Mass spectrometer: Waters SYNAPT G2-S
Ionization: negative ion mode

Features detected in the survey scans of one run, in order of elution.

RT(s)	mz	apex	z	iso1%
583	848.726	1.8e2	-	-
588	688.815	9.5e2	-	-
588	814.670	5.5e2	-	-
588	442.796	5.2e2	-	-
588	542.824	4.9e2	-	-
588	656.868	4.2e2	-	-
588	264.853	4.0e2	-	-
588	272.882	3.7e2	-	-
588	343.868	3.5e2	-	-
588	453.918	3.3e2	-	-
588	842.755	2.7e2	-	-
588	202.857	2.6e2	-	-
588	172.941	2.5e2	-	-
588	462.873	2.3e2	-	-
588	360.841	1.5e2	-	-
591	290.856	8.1e2	-	-
591	145.923	6.6e2	-	-
591	442.889	4.9e2	-	-
591	275.883	4.2e2	-	-
591	238.812	3.4e2	-	-
591	284.838	3.2e2	-	-
591	578.858	3.2e2	-	-
591	642.747	2.9e2	-	-
591	416.798	2.5e2	-	-
591	338.758	2.5e2	-	-
591	674.844	2.2e2	-	-
591	784.658	1.6e2	-	-
596	306.820	1.2e3	3	30
596	358.841	1.0e3	-	-
596	646.754	7.1e2	-	-
596	239.833	5.0e2	-	-
596	322.890	4.8e2	-	-
596	526.757	4.5e2	-	-
596	730.802	4.4e2	-	-
596	138.911	3.4e2	-	-
596	101.941	2.8e2	-	-
596	554.845	2.8e2	-	-
596	427.829	2.6e2	-	-
596	142.995	2.4e2	-	-
596	360.971	2.2e2	-	-
